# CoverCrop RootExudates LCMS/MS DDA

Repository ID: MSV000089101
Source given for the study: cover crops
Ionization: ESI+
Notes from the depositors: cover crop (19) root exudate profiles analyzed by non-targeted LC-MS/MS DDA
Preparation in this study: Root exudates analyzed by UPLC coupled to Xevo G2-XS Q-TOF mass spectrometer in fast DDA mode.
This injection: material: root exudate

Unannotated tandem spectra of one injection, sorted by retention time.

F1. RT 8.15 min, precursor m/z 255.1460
135.1187=100%;171.1043=95%;199.1396=82%;107.0856=54%;200.1123=47%;185.1206=45%;79.0568=44%;163.1131=40%;205.2000=37%;192.1125=36%;145.0977=35%;93.0678=34%;186.0906=34%;171.0337=34%;198.1270=31%;149.1342=29%;235.0462=29%;198.1373=28%;195.0292=27%;93.0753=25%;241.0889=24%;131.0841=24%

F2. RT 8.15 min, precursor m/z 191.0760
151.0551=100%;191.0732=69%;105.0688=49%;91.0524=45%;107.0889=44%;117.0721=34%;135.0801=34%;121.0974=21%;131.0878=18%;116.0632=18%;119.0919=18%;119.0835=17%;105.0756=15%;163.1153=15%;176.1345=15%;130.0823=15%;115.0562=14%;150.0512=13%;134.9789=12%;189.0592=12%;68.9834=12%;104.0585=12%

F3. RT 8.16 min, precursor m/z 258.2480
58.0649=100%;240.2638=30%;158.1227=24%;190.1370=13%;142.0739=12%;228.1828=12%;83.0855=11%;226.2513=11%;120.0894=10%;240.1434=10%;152.0623=10%;174.1327=9%;212.1136=9%;241.1677=9%;62.0591=9%;71.0877=8%;227.2594=7%;145.1055=7%;128.1498=7%;241.2746=7%;114.1270=7%;144.0606=6%

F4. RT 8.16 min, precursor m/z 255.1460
171.1047=100%;186.0957=80%;135.1178=67%;109.1024=61%;121.0997=46%;95.0868=45%;107.0851=45%;170.0595=32%;81.0711=27%;149.1351=26%;200.1135=25%;240.1728=24%;81.0660=22%;198.1225=20%;79.0579=19%;198.1315=19%;185.1076=19%;200.1014=18%;185.1272=18%;241.0998=17%;213.1516=17%;114.0386=17%

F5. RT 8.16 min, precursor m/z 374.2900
255.2322=100%;220.1451=20%;205.1248=16%;282.2747=16%;256.2278=15%;314.2067=15%;333.1870=15%;317.1787=15%;137.0657=14%;207.0945=13%;286.2535=12%;282.2853=12%;277.2392=11%;283.2811=11%;319.1650=11%;139.0785=10%;274.1685=9%;297.1591=9%;78.9900=9%;132.0914=9%;216.0417=9%;237.1563=9%

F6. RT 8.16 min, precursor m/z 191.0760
191.0740=100%;105.0721=88%;151.0515=48%;91.0554=42%;107.0830=40%;135.0785=38%;131.0899=31%;95.0900=30%;130.0766=27%;151.0620=27%;135.0850=26%;164.0722=22%;107.0937=22%;98.0968=18%;103.0552=17%;108.0913=17%;148.0843=16%;135.1246=15%;115.0627=15%;135.1137=15%;115.0551=14%;129.0717=13%

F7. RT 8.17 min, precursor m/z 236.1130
221.1209=100%;208.1138=21%;220.1133=12%;222.1268=10%;207.1007=7%;207.1089=6%;209.1154=6%

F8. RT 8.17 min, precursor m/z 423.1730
260.2019=100%;297.1814=15%;415.2741=13%;377.2307=9%;405.2632=8%;192.1328=7%;96.0811=7%;109.0649=7%;246.1866=6%;137.1003=6%;161.1068=6%;163.1218=6%;98.0999=5%;96.0869=5%;161.0647=5%;406.3227=5%;94.0676=5%;175.0379=5%;405.3356=5%;194.1241=4%;324.2254=4%

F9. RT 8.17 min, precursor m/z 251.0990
163.1121=100%;145.1023=68%;236.1405=58%;135.1180=43%;222.1178=36%;105.0748=35%;93.0700=34%;135.0800=34%;237.1483=31%;91.0544=23%;131.0864=22%;107.0811=21%;107.0925=21%;121.0718=21%;117.0736=21%;119.0873=20%;167.0520=20%;235.1466=19%;191.1086=19%;163.0576=17%;121.1026=17%;79.0564=16%

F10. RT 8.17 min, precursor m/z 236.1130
221.1214=100%;208.1119=18%;222.1242=12%;207.1027=10%;220.1147=7%;209.1152=4%

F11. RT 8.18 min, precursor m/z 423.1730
260.2000=100%;192.1394=40%;362.6766=6%;161.0990=4%;160.1154=4%

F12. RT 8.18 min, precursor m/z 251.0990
163.1122=100%;222.1243=48%;135.0819=40%;107.0888=35%;145.1080=31%;145.0995=30%;105.0689=29%;117.0702=23%;163.1217=22%;149.0416=21%;237.1516=18%;115.0533=18%;159.1202=17%;135.1194=16%;209.1220=16%;121.0991=16%;93.0697=15%;123.0434=15%;149.0946=14%;181.1132=13%;159.0791=13%;236.1384=12%

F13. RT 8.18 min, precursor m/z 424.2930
260.2016=100%;192.1386=38%;261.2041=13%;178.1216=4%

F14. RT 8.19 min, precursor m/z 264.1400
235.1352=100%;235.1453=60%;249.1477=58%;220.1112=40%;249.1575=38%;222.1300=37%;107.0837=37%;135.1177=36%;191.1096=31%;207.1125=30%;177.0607=30%;91.0538=25%;234.1324=23%;204.0934=22%;248.1351=21%;107.0579=20%;248.1461=19%;223.1416=18%;133.0972=18%;190.0836=17%;208.1163=16%;179.0891=16%

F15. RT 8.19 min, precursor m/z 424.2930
260.2013=100%;192.1385=47%;261.2038=13%

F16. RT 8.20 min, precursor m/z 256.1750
171.1037=100%;184.1171=23%;199.1319=19%;186.0914=12%;213.1503=12%;170.0959=12%;199.1445=11%;227.1636=10%;185.1206=10%;198.1255=9%;227.1761=9%;156.0821=8%;117.0753=6%;200.1237=6%;228.1747=6%;181.1032=5%;130.0739=5%;172.1148=4%;172.1064=4%;216.0767=4%

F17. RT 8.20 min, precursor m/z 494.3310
330.2450=100%;476.2607=57%;331.2451=42%;229.1464=36%;271.1299=36%;260.1717=35%;330.2236=32%;478.3380=30%;294.1443=30%;125.0628=28%;330.1962=28%;121.0681=27%;454.1671=25%;234.1204=24%;327.2002=24%;455.1707=24%;420.2111=23%;477.2662=23%;382.1903=22%;232.0225=22%;258.0870=22%;391.2029=22%

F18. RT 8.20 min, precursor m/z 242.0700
200.1085=100%;227.0755=53%;186.0938=27%;137.1426=16%;226.0762=15%;212.1006=13%;145.1021=13%;81.0748=11%;212.1149=11%;182.0996=10%;109.1062=10%;167.0706=10%;227.1347=10%;168.0785=10%;95.0883=9%;201.1082=9%;169.0894=8%;226.0642=8%;201.1174=8%;141.0706=7%;79.0577=7%;77.0444=6%

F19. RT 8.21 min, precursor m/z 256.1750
171.1049=100%;213.1507=35%;172.1101=21%;200.1079=18%;185.1208=17%;227.1620=15%;199.1310=14%;241.1802=13%;199.1388=11%;226.1601=10%;172.0755=9%;200.1489=9%;105.0723=7%;173.1288=7%;240.1706=6%;198.1093=6%;184.1157=6%;242.1946=6%;198.1318=6%;201.1369=6%;228.1648=5%;242.1820=5%

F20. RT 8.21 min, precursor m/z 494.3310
494.3277=100%;330.2484=95%;330.2318=52%;331.2484=41%;183.1083=37%;224.1116=36%;447.2491=36%;331.2135=33%;453.2583=31%;133.0900=30%;254.1543=27%;267.1396=27%;453.0977=27%;99.0807=27%;241.1180=27%;421.2929=27%;294.2085=26%;430.2293=25%;457.5315=25%;110.0707=24%;109.1030=23%;201.1749=23%

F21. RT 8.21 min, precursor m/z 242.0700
200.1075=100%;227.0797=33%;186.0921=20%;201.1122=18%;109.1076=17%;209.1190=15%;119.0566=12%;95.0915=10%;168.0813=10%;224.1434=8%;201.0759=8%;240.0884=8%;198.0883=7%;212.1067=7%;158.0629=7%;168.0743=7%;129.0721=7%;199.1150=7%;167.0695=6%;153.0686=6%;172.0749=6%;183.1180=6%

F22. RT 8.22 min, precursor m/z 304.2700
91.0546=100%;212.2379=74%;213.2434=7%

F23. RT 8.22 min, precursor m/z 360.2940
196.2061=100%;114.1278=17%;197.2099=11%

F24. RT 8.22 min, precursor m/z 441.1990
441.2020=100%;278.2543=82%;101.0601=58%;278.2151=57%;260.2404=55%;148.0808=52%;301.1815=46%;303.1559=46%;119.0873=45%;142.0681=44%;401.1703=43%;81.0757=40%;127.1153=37%;212.1860=37%;175.0869=35%;330.1512=35%;359.1671=35%;230.1163=33%;241.1247=32%;313.0355=32%;382.3367=32%;245.1492=31%

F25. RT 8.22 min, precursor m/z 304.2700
91.0544=100%;212.2376=74%;213.2416=7%;58.0661=5%;92.0578=4%

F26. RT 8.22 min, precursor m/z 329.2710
163.1128=100%;191.1138=64%;289.1633=27%;223.1377=20%;133.1098=16%;107.0886=15%;255.1332=15%;149.1316=14%;149.0987=13%;106.0869=12%;233.0905=12%;145.1013=11%;135.0796=11%;145.0928=11%;289.1541=10%;131.0889=10%;173.0973=10%;255.1477=10%;223.1160=9%;227.1389=9%;312.2705=8%;121.0677=8%

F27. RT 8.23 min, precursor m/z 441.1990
338.1511=100%;121.0656=99%;233.1214=98%;109.0673=95%;278.2480=85%;187.1484=64%;256.0937=64%;121.1080=63%;278.2325=63%;163.1140=61%;215.1432=59%;392.1872=57%;282.2072=52%;163.0723=51%;276.2358=51%;397.2463=49%;385.1644=48%;275.1581=47%;400.1666=47%;401.1765=46%;340.2030=42%;355.0474=42%

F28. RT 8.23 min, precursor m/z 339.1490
270.1324=100%;119.0919=100%;319.1199=91%;269.1156=76%;171.0854=55%;121.0974=48%;163.1539=47%;262.0869=45%;107.0900=41%;123.1227=41%;141.0451=41%;230.1256=41%;133.1054=41%;210.1944=39%;215.1682=39%;151.0787=37%;191.1325=36%;275.1331=36%;282.1305=34%;308.9301=34%;131.0906=32%;197.0580=32%

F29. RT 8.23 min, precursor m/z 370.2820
206.1904=100%;131.0865=34%;121.1025=27%;149.0953=20%;135.1186=19%;93.0704=17%;207.1958=11%;112.1150=7%;91.0534=6%;189.1621=6%;119.0882=5%

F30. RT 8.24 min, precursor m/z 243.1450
162.0995=100%;162.0886=95%;144.0777=30%;145.0659=25%;144.0869=23%;95.0844=22%;109.0993=19%;192.9649=18%;117.0717=18%;123.1171=15%;229.0914=13%;183.1207=13%;81.0687=12%;155.0857=12%;67.0561=12%;119.0850=11%;105.0304=11%;147.1154=11%;239.0362=11%;107.0972=11%;120.0669=10%;143.0813=10%

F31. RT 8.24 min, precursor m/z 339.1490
221.1484=100%;177.1337=94%;173.1249=89%;107.0829=88%;248.1847=82%;119.0890=81%;234.1300=77%;298.1530=77%;211.1073=71%;159.0821=69%;123.0439=65%;245.2338=65%;265.1222=63%;133.1012=60%;304.2271=58%;257.1107=55%;163.0660=52%;222.1458=52%;198.2352=49%;155.0668=48%;149.1020=45%;223.1292=45%

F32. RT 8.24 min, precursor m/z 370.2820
206.1914=100%;131.0862=37%;121.1006=18%;149.1022=11%;135.1220=11%;93.0694=11%;149.0931=11%;189.1633=8%;207.1938=7%;135.1147=6%;112.1141=5%;107.0838=4%;119.0864=4%;107.0901=4%

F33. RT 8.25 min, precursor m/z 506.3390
342.2427=100%;236.2013=56%;343.2463=15%;237.2044=7%

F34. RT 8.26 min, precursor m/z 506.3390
342.2429=100%;236.2015=54%;343.2465=15%;237.2045=5%

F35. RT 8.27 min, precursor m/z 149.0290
77.0386=100%;105.0324=93%;106.0380=7%;107.0914=7%;132.0781=6%;107.0426=4%

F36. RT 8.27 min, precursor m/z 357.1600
163.1105=100%;193.1815=92%;152.1442=70%;191.1107=70%;111.1032=50%;191.1010=41%;163.1208=40%;194.1960=34%;206.1912=30%;219.1030=26%;223.1345=24%;213.0949=21%;164.1165=20%;161.0054=17%;111.1099=17%;93.0722=16%;260.2361=16%;314.2469=15%;340.2393=15%;173.0963=14%;317.1984=13%;206.1825=13%

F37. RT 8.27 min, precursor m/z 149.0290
77.0391=100%;77.0466=35%;105.0374=33%;105.0313=30%;116.0664=25%;91.0593=24%;79.0554=13%;67.0345=11%;119.0844=8%;93.0284=6%;122.0793=6%;134.0965=6%;79.0506=6%;65.0365=5%;105.0731=5%;133.0762=5%;81.0701=5%;91.0486=5%;93.0712=5%;117.0686=5%;98.0195=5%;119.0895=4%

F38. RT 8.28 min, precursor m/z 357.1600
163.1134=100%;193.1836=100%;191.1114=46%;152.1409=40%;111.1004=23%;135.1163=19%;152.1517=18%;136.1249=16%;191.1014=16%;189.1268=14%;192.1122=13%;91.0549=13%;303.2820=12%;107.0885=12%;62.9891=11%;264.1227=11%;105.0704=11%;177.1260=11%;339.1910=11%;145.1047=10%;204.1748=10%;260.2443=10%

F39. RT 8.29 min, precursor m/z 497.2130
210.0861=100%;110.0341=25%;309.1328=13%;123.0421=11%;211.0904=9%;311.1456=8%

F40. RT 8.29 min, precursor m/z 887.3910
887.3889=100%;775.7780=3%;686.3807=2%;323.1660=2%;525.2252=1%;870.3826=1%;870.4862=1%;711.3352=1%;704.8700=1%;740.4473=1%;788.3047=1%;827.8625=1%;797.8784=1%;794.2857=1%;807.0051=1%;866.0178=1%;510.2416=1%;812.8434=1%;821.3009=1%;175.0355=1%;427.9666=1%;841.4760=1%

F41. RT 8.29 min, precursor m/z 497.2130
210.0866=100%;110.0338=17%;311.1461=9%;211.0924=9%;123.0392=5%;123.0466=5%

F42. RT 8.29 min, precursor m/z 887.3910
887.3834=100%;846.1691=6%;584.7271=4%;549.2564=3%;641.8575=3%;869.3621=3%;423.2431=2%;543.2719=2%;822.3770=2%;122.0687=2%;877.3250=2%;560.2172=2%;849.4933=2%;521.1023=2%;516.7109=2%;817.8123=2%;709.8724=2%;804.9299=2%;133.0795=2%;334.1606=2%;569.2635=2%;581.1859=2%

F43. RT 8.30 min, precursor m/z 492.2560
351.1808=100%;319.1573=61%;492.2541=32%;323.1899=31%;355.2170=28%;291.1671=22%;291.1527=21%;259.1322=20%;263.1687=19%;323.1759=12%;231.1398=10%;326.1973=9%;352.1771=9%;415.2246=9%;302.3555=9%;320.1584=9%;457.2216=7%;404.1789=7%;383.2006=6%;249.1651=5%;292.1622=5%;308.7215=5%

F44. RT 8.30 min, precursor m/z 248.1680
233.1214=100%;232.1132=34%;133.1013=32%;119.0846=23%;95.0820=20%;93.0702=19%;123.0866=18%;149.1042=16%;150.0867=16%;189.1654=16%;123.1236=16%;93.0760=16%;137.0559=15%;147.1177=13%;203.1809=13%;220.1112=13%;204.0665=13%;159.1245=12%;220.1690=12%;146.1073=12%;207.1022=12%;91.0537=12%

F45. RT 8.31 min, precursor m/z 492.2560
351.1828=100%;319.1550=58%;291.1593=43%;355.2161=36%;323.1859=26%;415.2399=18%;263.1693=15%;259.1327=15%;492.2577=15%;352.1747=14%;323.2018=14%;352.1909=13%;273.1521=9%;383.2172=8%;263.1589=8%;356.2238=7%;231.1384=7%;292.1862=7%;264.1762=7%;283.0949=7%;301.1380=6%;328.2272=6%

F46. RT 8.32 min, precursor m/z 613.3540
598.6455=100%;186.1604=60%;305.1353=57%;419.1865=52%;480.2091=50%;568.2931=50%;203.0603=45%;271.1343=44%;440.2906=42%;448.2677=39%;195.1427=38%;505.2366=37%;383.1959=34%;333.1634=34%;573.1697=34%;276.1289=33%;449.2871=33%;440.2543=32%;453.2076=30%;541.2777=30%;573.1925=29%;252.2126=28%

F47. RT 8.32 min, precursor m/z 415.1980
231.1391=100%;291.1559=82%;263.1677=78%;147.1172=58%;231.1263=52%;235.1309=52%;197.9818=44%;316.1819=42%;273.1452=41%;203.1410=40%;258.1640=40%;358.2130=40%;333.1472=37%;131.0925=37%;145.1050=34%;398.2343=34%;253.1185=33%;175.1059=32%;193.0848=31%;244.1148=30%;241.1146=29%;289.1461=29%

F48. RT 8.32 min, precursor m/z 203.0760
131.0857=100%;203.0773=26%;91.0546=20%;129.0747=14%;119.0842=14%;144.0974=12%;133.1043=11%;132.0916=11%;116.0626=10%;174.0625=9%;132.0843=8%;119.0921=7%;91.0496=7%;144.0807=7%;159.0785=7%;141.0675=6%;143.0893=6%;189.0766=6%;128.0610=6%;188.0677=5%;182.1055=5%;161.0404=5%

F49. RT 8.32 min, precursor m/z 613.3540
203.0518=100%;449.3126=72%;525.3541=67%;532.3822=58%;133.0610=57%;348.2128=57%;578.3000=55%;364.1985=54%;341.2238=53%;522.8442=51%;450.2728=50%;529.3762=49%;525.2889=48%;216.1044=46%;208.1084=45%;285.1499=45%;307.1345=45%;64.0299=44%;128.0784=42%;219.1325=42%;408.1676=42%;595.9514=41%

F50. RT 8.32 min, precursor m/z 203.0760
131.0823=100%;131.0916=85%;203.0775=38%;119.0831=26%;91.0526=23%;106.0071=14%;163.0597=14%;107.0901=14%;141.0770=14%;105.0700=12%;123.0356=12%;147.1047=11%;159.1231=11%;176.0699=10%;117.0738=10%;145.0956=10%;147.1164=10%;133.1023=9%;161.0994=9%;128.0630=8%;145.0693=8%;121.0696=7%

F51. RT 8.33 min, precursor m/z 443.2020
231.1382=100%;291.1583=74%;291.1736=64%;280.2697=64%;319.1506=55%;235.1425=42%;362.1623=41%;259.1291=36%;213.1336=35%;273.1521=35%;321.1428=31%;263.1677=29%;280.2210=26%;203.1496=25%;320.1679=24%;385.1520=24%;232.1541=23%;123.0480=22%;260.1442=20%;241.1208=20%;264.1721=19%;69.0722=19%

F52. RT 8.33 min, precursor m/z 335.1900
171.1975=100%;97.0668=95%;237.0893=82%;139.0760=71%;218.1588=66%;216.0705=59%;145.1076=54%;235.2159=54%;136.1138=51%;213.1032=45%;99.0420=42%;136.1068=41%;123.0309=41%;171.2081=40%;236.0556=40%;255.0650=38%;231.1456=37%;173.0931=35%;280.2082=35%;290.0720=35%;77.0354=34%;105.0737=34%

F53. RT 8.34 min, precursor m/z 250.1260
221.1201=100%;235.1351=50%;208.1128=20%;236.1396=12%;234.1373=11%;206.0997=11%;209.1284=10%;131.0858=10%;57.9846=9%;93.0728=9%;130.0608=9%;235.0606=9%;133.1040=8%;220.1088=8%;222.1222=8%;207.1010=8%;222.1035=6%;105.0723=6%;234.1203=6%;121.1061=6%;95.0484=6%;206.1595=6%

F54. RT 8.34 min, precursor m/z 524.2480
161.0963=100%;506.3552=90%;347.1569=85%;471.2547=76%;229.1355=70%;119.0817=65%;149.0963=63%;287.0855=62%;133.0858=58%;479.2211=57%;256.1055=57%;431.1898=57%;360.2514=57%;481.2832=56%;467.2560=54%;411.2304=52%;426.1768=52%;243.0980=51%;354.2932=51%;506.2452=51%;506.4148=51%;203.0661=44%

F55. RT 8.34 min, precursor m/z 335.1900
293.1369=100%;139.0888=85%;135.1250=74%;285.2208=65%;318.1997=62%;307.0559=60%;317.2158=60%;162.0862=57%;96.0939=55%;163.1171=55%;177.1349=53%;306.2247=52%;290.1529=51%;295.2295=49%;179.0710=48%;220.1316=48%;236.9487=48%;177.1279=47%;211.1483=46%;250.0576=46%;263.0899=46%;211.0752=45%

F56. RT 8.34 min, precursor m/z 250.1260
235.1367=100%;221.1226=83%;250.1254=36%;119.0894=17%;222.0899=15%;234.1271=15%;222.1362=12%;236.1373=12%;208.1135=12%;107.0913=10%;193.0976=10%;218.1107=9%;109.1038=9%;209.1324=9%;222.1259=9%;177.0913=9%;180.0920=8%;138.0918=8%;194.1127=8%;196.1403=8%;191.0769=8%;163.1018=7%

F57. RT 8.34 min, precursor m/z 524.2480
483.2562=100%;109.1053=83%;483.2992=72%;412.2172=68%;283.0981=65%;309.7645=64%;121.0648=62%;193.0910=59%;158.0801=56%;253.1554=55%;89.0629=53%;249.1215=51%;273.1032=51%;105.0733=50%;360.2334=50%;485.2094=48%;465.2731=46%;497.9872=46%;477.2682=44%;181.0821=42%;386.1688=42%;133.0903=42%

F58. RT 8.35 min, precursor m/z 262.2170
262.2184=100%;246.1237=36%;260.1397=27%;106.0650=22%;178.0877=18%;120.0847=18%;189.0735=17%;147.1184=16%;190.1602=16%;220.1172=16%;108.0915=16%;247.1317=15%;67.0553=15%;163.0509=15%;176.1433=14%;222.1273=14%;232.1145=14%;134.1008=14%;181.0585=13%;247.1417=13%;81.0386=13%;234.0460=13%

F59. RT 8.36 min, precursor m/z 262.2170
262.2139=100%;106.0653=39%;203.0918=29%;232.1177=27%;247.0517=24%;133.1014=22%;246.1346=21%;247.1387=21%;177.1581=19%;244.1217=17%;191.0775=17%;247.1287=17%;95.0963=16%;260.1518=16%;178.1586=15%;204.0953=15%;221.1133=15%;205.1809=14%;246.1227=14%;247.0669=14%;107.0924=14%;131.0914=12%

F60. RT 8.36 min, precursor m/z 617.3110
339.2044=100%;599.3277=65%;337.1270=61%;236.1807=54%;453.2856=54%;208.1097=52%;593.7230=46%;156.1067=38%;532.2028=37%;274.1216=36%;416.3582=36%;347.1551=34%;409.2421=34%;447.7121=34%;502.2056=33%;608.2924=33%;453.2999=32%;250.1126=31%;266.2166=31%;532.2808=31%;331.6836=31%;121.1034=29%
